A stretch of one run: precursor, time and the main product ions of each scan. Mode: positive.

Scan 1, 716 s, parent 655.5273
(88.049,38),(161.097,40),(233.180,83),(261.185,38),(301.216,40),(309.278,999),(310.282,111),(337.103,425),(337.139,37),(338.106,588),(339.108,160),(343.183,54),(349.265,37),(365.130,39),(371.255,76),(372.266,48),(459.367,84),(505.327,42),(511.413,81),(637.512,43),(653.518,171),(655.523,333)

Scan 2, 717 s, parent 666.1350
(115.077,57),(117.091,87),(157.123,104),(166.127,86),(175.134,197),(186.123,127),(226.949,74),(233.175,70),(331.217,67),(365.137,163),(389.249,101),(438.294,91),(438.792,93),(447.287,156),(448.293,76),(467.305,80),(505.334,162),(561.358,61),(563.372,104),(621.413,142),(663.551,999),(664.557,464)

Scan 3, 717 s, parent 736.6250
(122.037,86),(149.097,97),(151.114,129),(255.231,999),(256.245,129),(281.163,87),(283.259,196),(284.266,212),(291.218,99),(297.281,93),(298.282,207),(311.296,136),(325.210,144),(365.133,121),(438.280,89),(447.301,130),(451.280,137),(455.312,118),(602.503,195),(666.778,87),(734.527,127),(736.626,138)

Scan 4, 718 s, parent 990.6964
(99.079,145),(100.081,130),(117.088,138),(157.124,324),(175.133,137),(233.176,141),(244.164,139),(309.229,131),(389.253,189),(447.322,145),(505.341,157),(563.380,154),(621.427,283),(737.509,145),(795.541,246),(987.206,429),(987.719,504),(987.844,136),(988.219,460),(988.695,471),(989.193,215),(990.696,999)

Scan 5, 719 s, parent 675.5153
(89.060,28),(93.069,24),(159.060,25),(163.073,56),(184.891,25),(193.119,24),(227.201,29),(283.260,305),(284.268,99),(309.279,30),(325.279,55),(337.103,434),(338.103,25),(361.237,35),(365.135,999),(366.144,95),(389.233,65),(395.259,22),(643.482,26),(672.551,48),(673.495,68),(675.510,163)

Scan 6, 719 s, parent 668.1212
(115.077,239),(117.091,408),(175.133,334),(186.124,261),(215.146,248),(233.172,689),(273.190,316),(281.134,421),(331.213,388),(365.141,316),(389.256,330),(409.265,337),(438.285,241),(438.792,234),(447.292,586),(467.308,318),(503.316,281),(563.379,580),(621.418,540),(664.552,735),(665.561,581),(668.123,999)

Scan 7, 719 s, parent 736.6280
(127.073,98),(207.139,110),(233.172,99),(255.231,999),(256.235,167),(283.262,328),(297.278,135),(361.228,94),(411.363,94),(420.379,94),(429.943,92),(451.284,163),(452.286,110),(453.300,112),(454.307,94),(496.295,93),(505.331,101),(516.350,93),(602.500,142),(733.535,145),(734.585,93),(736.623,121)

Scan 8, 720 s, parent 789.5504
(91.055,112),(133.105,147),(145.107,140),(149.093,131),(172.980,118),(265.165,166),(266.186,118),(284.274,105),(297.094,125),(445.238,226),(465.365,110),(603.470,120),(618.392,109),(720.616,227),(721.607,168),(729.537,200),(764.548,131),(785.605,439),(786.629,532),(787.579,279),(787.627,257),(789.543,999)

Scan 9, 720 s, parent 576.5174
(129.088,74),(137.111,66),(181.052,91),(227.199,999),(228.199,188),(235.125,188),(261.107,88),(262.147,79),(262.253,100),(268.163,74),(269.247,75),(289.157,59),(311.151,66),(315.290,67),(337.100,343),(338.120,70),(365.133,196),(366.141,158),(395.371,57),(459.284,66),(505.337,53),(574.448,70)

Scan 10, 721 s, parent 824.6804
(123.117,65),(133.089,148),(141.171,41),(199.157,39),(213.021,36),(255.230,999),(255.309,45),(256.234,231),(283.264,84),(284.269,70),(297.274,66),(315.305,55),(321.224,39),(343.281,39),(352.256,36),(488.285,36),(507.401,45),(548.344,37),(690.578,37),(821.661,43),(822.670,43),(824.680,345)

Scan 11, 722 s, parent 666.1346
(115.075,100),(117.091,322),(157.124,182),(175.131,225),(186.123,266),(215.146,127),(233.174,331),(244.166,118),(291.215,171),(380.243,118),(389.250,305),(409.268,171),(438.287,100),(447.295,354),(467.304,93),(503.313,114),(505.338,420),(563.376,269),(564.373,152),(621.413,260),(663.551,999),(664.554,493)

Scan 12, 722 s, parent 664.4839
(108.086,260),(115.073,669),(117.091,882),(157.122,580),(175.131,999),(186.123,539),(215.145,600),(233.174,775),(291.217,480),(302.206,377),(313.200,430),(371.243,305),(389.246,676),(407.300,253),(447.292,894),(448.296,343),(467.309,277),(487.327,285),(505.334,606),(563.374,842),(621.417,855),(622.425,289)

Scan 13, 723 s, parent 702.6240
(119.092,84),(163.074,120),(173.102,82),(201.131,79),(226.948,76),(243.090,97),(283.260,137),(305.169,97),(309.277,999),(310.280,427),(365.135,434),(391.244,104),(402.240,83),(415.288,77),(417.233,83),(443.352,75),(525.846,94),(601.456,96),(698.546,90),(699.549,248),(700.491,82),(700.559,205)

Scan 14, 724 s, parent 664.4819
(115.076,380),(117.091,664),(137.105,271),(157.123,341),(175.133,766),(186.124,557),(215.146,415),(233.174,999),(244.166,432),(273.184,422),(291.215,329),(365.137,271),(389.246,448),(409.264,353),(438.287,323),(447.290,844),(448.291,257),(467.304,241),(496.327,293),(505.333,922),(563.376,602),(621.418,760)

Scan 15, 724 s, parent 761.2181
(117.090,632),(157.122,322),(159.137,250),(175.134,662),(186.122,218),(215.141,305),(233.173,999),(244.160,243),(291.213,522),(438.289,290),(447.292,461),(496.329,267),(496.835,187),(505.338,386),(563.374,228),(621.422,230),(622.413,200),(679.453,501),(737.501,319),(758.578,220),(759.498,191),(759.570,491)

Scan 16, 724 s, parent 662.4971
(117.091,999),(157.121,234),(175.132,740),(186.122,255),(215.143,209),(233.173,819),(244.168,259),(273.189,248),(291.218,312),(309.277,820),(310.281,587),(311.294,297),(331.204,280),(371.237,267),(389.248,433),(407.296,169),(447.290,482),(448.292,229),(505.334,458),(506.340,170),(563.380,517),(621.422,538)

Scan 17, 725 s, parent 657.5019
(113.135,20),(117.090,43),(119.090,21),(157.124,24),(175.131,78),(233.172,66),(291.222,43),(309.277,999),(310.279,133),(311.286,63),(379.256,36),(390.248,20),(418.293,22),(447.292,33),(448.289,28),(505.330,39),(563.377,21),(599.442,21),(654.521,21),(655.507,62),(657.502,173)

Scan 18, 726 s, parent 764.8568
(117.090,713),(157.122,470),(175.131,955),(215.149,477),(233.174,792),(244.162,413),(309.275,372),(438.285,429),(445.290,713),(467.312,920),(468.308,364),(505.334,529),(525.356,488),(554.365,448),(563.374,454),(621.413,664),(680.452,440),(737.501,491),(761.570,418),(762.560,607),(762.634,355),(764.861,999)

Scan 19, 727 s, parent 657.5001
(157.118,38),(175.129,39),(195.124,25),(233.173,62),(283.262,27),(291.222,27),(309.278,999),(310.282,205),(311.291,34),(410.260,22),(438.303,26),(447.290,40),(505.330,72),(563.358,26),(622.419,26),(654.498,31),(655.489,39),(655.529,94)

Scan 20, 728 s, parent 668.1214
(117.092,252),(157.121,205),(175.134,393),(186.124,509),(233.173,269),(244.164,210),(273.185,280),(291.214,265),(389.251,398),(409.264,320),(438.289,351),(438.789,262),(447.291,440),(448.299,222),(467.306,255),(496.329,252),(505.332,576),(563.373,424),(621.413,326),(664.559,479),(665.559,516),(668.122,999)

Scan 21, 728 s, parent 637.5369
(123.079,21),(151.073,24),(158.971,24),(169.085,24),(177.091,26),(226.954,49),(227.200,21),(259.166,26),(260.240,25),(283.260,122),(284.262,72),(284.296,23),(285.273,37),(325.197,122),(327.193,34),(336.173,23),(337.100,77),(338.103,33),(379.269,40),(635.460,33),(635.522,167),(637.534,999)

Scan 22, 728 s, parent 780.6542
(111.117,54),(112.084,25),(117.089,35),(133.087,42),(188.152,38),(211.207,31),(255.232,999),(256.235,158),(279.086,42),(283.261,87),(297.100,27),(297.287,27),(309.269,27),(329.170,25),(369.221,25),(495.314,32),(553.432,34),(581.423,30),(667.786,30),(777.579,31),(778.633,44),(780.653,182)

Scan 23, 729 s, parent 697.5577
(89.064,58),(115.075,65),(125.095,65),(147.118,66),(256.231,75),(283.258,148),(309.278,70),(323.189,59),(383.325,77),(401.238,90),(411.247,105),(413.267,103),(413.300,123),(415.279,67),(417.263,63),(443.283,86),(626.446,63),(631.459,94),(632.474,161),(668.126,66),(695.576,209),(697.556,999)

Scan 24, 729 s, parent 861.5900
(149.131,61),(216.918,57),(248.177,58),(251.160,60),(283.263,64),(308.123,56),(335.205,66),(337.103,143),(389.254,56),(467.816,82),(642.427,65),(661.459,59),(662.610,87),(737.497,88),(792.593,999),(793.601,713),(794.595,116),(795.614,59),(857.652,113),(858.651,71),(859.651,168),(859.703,77)

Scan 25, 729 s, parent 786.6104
(147.114,111),(163.111,91),(176.136,139),(233.166,116),(255.232,216),(256.238,129),(279.088,141),(283.263,86),(307.262,186),(353.157,167),(445.235,117),(463.408,81),(466.301,80),(481.374,113),(499.344,82),(537.449,82),(626.581,81),(764.523,136),(765.216,115),(783.566,197),(784.617,119),(786.616,999)

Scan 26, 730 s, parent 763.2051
(115.075,400),(117.092,999),(157.122,632),(175.132,759),(215.162,366),(233.177,473),(234.180,217),(267.177,229),(291.214,423),(292.223,210),(389.248,260),(409.266,233),(447.295,798),(467.308,415),(505.336,574),(563.377,459),(621.422,420),(622.422,224),(679.456,450),(737.496,438),(738.503,237),(761.572,331)

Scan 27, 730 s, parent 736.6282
(84.044,29),(89.062,34),(101.059,29),(111.121,30),(135.120,33),(175.114,32),(177.109,32),(255.231,999),(256.236,326),(266.186,39),(273.193,31),(283.261,109),(297.286,44),(362.931,30),(438.795,42),(481.336,50),(602.523,123),(603.518,48),(679.468,44),(733.561,33),(734.628,53),(736.620,110)

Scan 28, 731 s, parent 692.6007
(133.101,70),(175.130,53),(175.146,76),(177.126,55),(179.121,54),(191.144,67),(223.145,52),(226.948,68),(252.963,55),(255.232,999),(256.233,303),(283.263,96),(297.279,129),(411.251,62),(578.365,49),(667.459,217),(667.784,141),(668.121,57),(668.452,51),(689.502,96),(689.561,90),(690.526,70)

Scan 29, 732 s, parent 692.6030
(226.956,47),(226.995,43),(255.230,999),(255.302,47),(256.235,246),(277.225,49),(283.261,205),(284.262,68),(297.276,48),(299.263,76),(309.289,43),(343.230,50),(352.897,52),(435.286,54),(437.337,66),(661.472,49),(667.452,171),(667.799,161),(668.113,163),(668.780,50),(689.525,88),(690.577,78)

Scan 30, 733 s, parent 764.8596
(115.076,484),(117.092,483),(157.124,705),(175.130,444),(215.163,436),(233.174,840),(291.212,325),(389.247,552),(438.285,368),(446.303,328),(447.295,876),(496.322,498),(505.332,784),(525.347,613),(525.848,343),(563.371,564),(612.412,381),(621.413,385),(679.465,645),(680.450,452),(737.507,999),(764.862,717)

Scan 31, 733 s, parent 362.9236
(77.041,137),(90.975,148),(105.035,999),(105.080,83),(106.037,87),(151.110,96),(158.966,122),(163.076,746),(164.081,260),(220.102,60),(227.083,77),(243.097,223),(272.112,63),(327.246,98),(361.181,100),(361.239,71),(361.266,77)

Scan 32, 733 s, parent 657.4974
(117.091,59),(129.092,74),(133.089,53),(157.123,55),(195.136,54),(233.169,87),(259.849,56),(283.261,64),(309.277,999),(310.284,490),(311.290,150),(369.239,119),(447.290,52),(448.297,70),(496.325,50),(505.333,87),(563.373,58),(564.385,54),(621.423,55),(653.527,55),(654.535,107),(655.535,210)

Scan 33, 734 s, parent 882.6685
(139.111,85),(181.194,96),(215.134,94),(219.105,101),(239.150,71),(311.290,208),(312.298,90),(369.219,80),(369.256,78),(443.332,86),(448.237,80),(553.852,81),(668.523,73),(711.159,76),(741.504,74),(745.573,106),(812.610,124),(878.679,133),(879.665,83),(879.803,86),(880.666,128),(882.667,999)

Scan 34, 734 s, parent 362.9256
(90.975,147),(105.033,730),(106.037,125),(158.968,124),(163.074,999),(164.079,297),(178.125,74),(226.953,88),(243.098,133),(361.236,146)

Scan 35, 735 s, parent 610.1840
(109.104,108),(149.044,214),(158.962,175),(167.054,144),(168.058,137),(239.096,196),(281.054,116),(282.279,124),(283.262,172),(285.007,294),(299.057,422),(300.059,112),(309.278,555),(327.190,137),(344.980,216),(355.069,999),(356.073,253),(357.062,212),(358.067,108),(400.984,226),(415.039,116),(418.997,148)

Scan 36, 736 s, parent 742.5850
(133.109,88),(147.082,92),(147.121,119),(179.175,85),(181.083,90),(189.126,96),(211.133,85),(225.158,91),(226.951,107),(275.160,90),(279.179,116),(283.256,126),(333.197,88),(371.369,94),(411.357,86),(427.285,85),(455.316,148),(695.544,85),(739.492,108),(739.596,277),(740.536,150),(742.587,999)

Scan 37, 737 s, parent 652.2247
(255.229,23),(337.103,999),(338.109,188),(339.111,21)

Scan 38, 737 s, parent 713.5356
(123.116,106),(151.118,95),(172.116,110),(207.154,99),(309.276,226),(344.242,92),(378.367,93),(401.235,772),(402.143,99),(402.184,113),(402.233,378),(427.280,93),(511.361,95),(554.369,96),(619.401,122),(648.551,93),(654.400,110),(710.596,155),(710.628,125),(711.502,164),(711.561,128),(713.529,999)

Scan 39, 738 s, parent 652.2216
(337.104,999),(338.107,181),(339.105,21)

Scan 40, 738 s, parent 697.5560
(113.063,33),(190.018,54),(207.141,32),(209.160,49),(216.927,48),(255.228,194),(256.232,54),(283.258,33),(355.066,36),(361.237,35),(387.252,48),(401.228,53),(525.843,39),(560.498,44),(625.563,37),(627.441,35),(628.427,51),(631.463,44),(695.513,71),(695.575,206),(695.962,36),(697.562,999)

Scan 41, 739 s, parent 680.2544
(283.260,25),(337.102,468),(338.108,110),(365.136,999),(366.137,191),(367.144,39)

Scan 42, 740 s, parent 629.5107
(125.093,89),(159.106,79),(171.992,84),(177.113,69),(233.074,149),(233.097,67),(283.262,999),(301.172,90),(309.269,114),(317.168,120),(319.195,91),(325.197,76),(335.286,68),(337.096,108),(341.251,71),(345.206,95),(345.237,537),(346.249,76),(347.218,168),(377.333,83),(399.304,65),(627.449,149)

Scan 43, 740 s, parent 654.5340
(283.267,30),(309.280,38),(315.156,22),(337.104,999),(337.158,20),(338.107,486),(339.109,59),(341.207,29),(343.217,59),(345.233,22),(369.241,139),(370.240,55),(371.258,27),(389.247,23),(651.553,42),(652.555,49),(654.526,134)

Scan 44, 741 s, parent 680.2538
(283.262,23),(337.103,443),(338.109,81),(365.135,999),(366.138,229),(367.141,37)

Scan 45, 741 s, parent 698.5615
(113.060,79),(121.108,81),(131.071,87),(159.119,84),(163.075,78),(175.130,100),(219.177,74),(253.072,380),(297.224,84),(383.218,116),(389.234,124),(413.307,159),(416.281,76),(630.507,77),(631.466,188),(632.489,111),(677.124,81),(695.529,234),(695.570,410),(696.541,292),(696.584,281),(698.560,999)

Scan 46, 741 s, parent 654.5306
(137.097,21),(283.260,26),(309.276,58),(337.105,999),(338.107,322),(339.107,75),(369.240,129),(371.248,28),(651.537,25),(652.553,41),(654.539,196)

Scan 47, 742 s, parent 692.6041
(89.059,33),(109.101,21),(117.098,26),(217.156,21),(255.232,999),(256.234,107),(283.262,96),(285.276,21),(297.281,83),(298.280,22),(309.280,35),(311.296,36),(337.099,27),(383.239,44),(393.234,32),(532.327,21),(667.788,28),(689.535,27),(689.611,25),(690.532,27)

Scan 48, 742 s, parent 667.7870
(117.092,334),(175.133,254),(186.123,291),(226.951,169),(233.174,391),(244.167,165),(291.217,184),(365.140,222),(371.239,181),(389.247,341),(409.265,227),(438.282,270),(438.792,168),(447.289,682),(448.289,169),(505.337,253),(563.376,414),(621.417,435),(622.420,185),(664.566,277),(665.561,650),(667.788,999)

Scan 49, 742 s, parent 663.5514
(117.090,413),(175.134,192),(226.952,129),(233.174,300),(291.214,145),(311.295,249),(331.204,171),(365.137,163),(389.250,435),(409.266,117),(409.768,112),(447.290,440),(448.297,108),(467.307,154),(487.319,113),(496.326,287),(505.335,312),(525.341,124),(563.375,340),(621.413,501),(622.422,154),(663.555,999)

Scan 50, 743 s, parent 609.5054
(89.062,75),(109.103,101),(151.120,82),(158.963,129),(167.058,73),(211.143,109),(226.954,181),(254.156,83),(270.982,84),(283.262,91),(285.005,88),(300.168,98),(301.183,85),(325.309,70),(337.072,82),(355.073,86),(357.076,73),(606.699,77),(607.428,73),(607.480,148),(607.528,194),(609.507,999)

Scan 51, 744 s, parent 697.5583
(133.109,37),(181.054,41),(207.104,29),(217.123,30),(253.070,54),(254.074,43),(255.229,116),(256.232,93),(283.265,57),(307.257,43),(337.105,66),(386.239,41),(387.241,32),(401.240,32),(409.281,26),(413.276,42),(458.301,30),(694.602,45),(695.441,39),(695.525,95),(695.576,200),(697.559,999)

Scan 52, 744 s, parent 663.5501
(117.092,162),(157.121,98),(173.116,103),(175.134,180),(233.174,370),(309.275,120),(311.293,132),(313.192,182),(325.202,103),(371.241,136),(389.250,288),(438.281,258),(447.290,273),(448.292,102),(467.305,161),(505.339,212),(506.358,95),(554.374,95),(563.374,165),(621.413,346),(661.487,152),(663.557,999)

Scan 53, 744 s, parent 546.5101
(105.065,40),(107.068,50),(124.088,54),(151.150,61),(183.049,63),(203.100,35),(229.157,37),(233.078,37),(241.218,43),(259.163,83),(269.145,54),(283.261,999),(284.264,284),(285.267,64),(308.947,41),(331.167,49),(337.103,182),(338.090,50),(346.786,40),(427.138,41),(527.434,54)

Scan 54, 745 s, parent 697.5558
(85.105,18),(174.940,18),(181.049,39),(207.073,25),(208.142,18),(253.074,40),(255.230,66),(256.234,55),(307.268,29),(311.293,24),(327.138,35),(383.222,18),(385.225,20),(409.264,20),(411.254,20),(413.309,27),(560.493,36),(694.477,18),(694.568,19),(695.525,46),(695.591,123),(697.555,999)

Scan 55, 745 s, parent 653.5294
(337.103,999),(338.107,219),(339.107,58),(369.237,22),(371.250,26),(651.522,23),(651.553,33),(653.528,260)

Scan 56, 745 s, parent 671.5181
(173.114,99),(175.132,124),(221.137,98),(235.129,134),(259.165,102),(281.250,122),(309.277,377),(345.245,106),(357.196,90),(386.276,92),(387.248,999),(388.250,178),(389.295,93),(602.525,110),(603.432,92),(667.797,185),(668.114,191),(668.461,258),(668.785,152),(669.451,117),(669.508,207),(671.523,716)

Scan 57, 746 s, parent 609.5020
(133.098,70),(148.120,79),(158.965,134),(184.103,67),(239.154,72),(259.162,78),(283.262,315),(309.281,68),(311.197,105),(325.210,98),(337.103,171),(337.266,68),(338.102,78),(351.725,75),(353.237,75),(355.089,66),(420.982,66),(606.688,184),(607.492,92),(607.525,133),(607.691,124),(609.504,999)

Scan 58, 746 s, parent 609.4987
(155.145,92),(158.967,92),(205.159,93),(226.960,240),(262.246,93),(267.158,102),(283.263,177),(299.057,90),(299.159,240),(300.164,103),(311.197,108),(311.296,117),(325.216,106),(327.228,110),(337.100,174),(337.232,151),(338.108,109),(490.044,94),(606.686,105),(607.516,207),(607.692,127),(609.501,999)

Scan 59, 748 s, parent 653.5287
(256.232,21),(337.104,999),(338.106,182),(651.544,42),(653.533,259)

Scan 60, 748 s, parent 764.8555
(117.090,815),(157.121,659),(175.132,797),(186.122,863),(215.145,573),(233.175,638),(273.185,466),(380.244,555),(389.252,711),(409.265,523),(438.284,800),(447.288,666),(467.305,681),(496.326,683),(505.331,582),(525.351,716),(563.379,999),(621.416,798),(679.458,479),(680.454,463),(737.497,683),(764.854,929)

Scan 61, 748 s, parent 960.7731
(101.060,48),(175.093,48),(195.121,41),(215.172,49),(264.154,45),(275.196,39),(291.269,40),(309.276,999),(310.280,140),(335.299,42),(470.327,38),(540.462,42),(623.475,60),(637.463,39),(749.442,41),(749.910,38),(764.845,40),(789.611,40),(956.673,44),(957.695,75),(958.702,92),(960.764,214)

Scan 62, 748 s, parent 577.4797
(90.060,95),(135.115,101),(147.014,84),(147.116,54),(183.116,88),(235.130,268),(236.132,96),(261.100,67),(264.267,66),(282.278,59),(311.280,57),(337.103,379),(363.332,50),(365.134,245),(367.152,63),(371.242,84),(380.246,85),(526.537,53),(575.308,56),(575.410,139),(575.495,481),(577.479,999)

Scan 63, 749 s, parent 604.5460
(109.067,70),(109.100,76),(124.084,85),(149.131,116),(190.167,70),(253.303,90),(255.231,999),(256.230,107),(261.112,117),(265.253,73),(282.286,73),(283.258,94),(297.279,76),(298.289,67),(298.312,60),(305.094,62),(305.170,72),(309.288,66),(337.103,97),(365.134,256),(366.139,181),(602.476,79)

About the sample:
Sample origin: Homo sapiens
MS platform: maXis
Study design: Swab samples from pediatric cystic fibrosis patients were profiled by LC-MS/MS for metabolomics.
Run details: clinical group: pediatric cystic fibrosis; method: maXis LC-MS/MS
Study: Pediatric CF samples
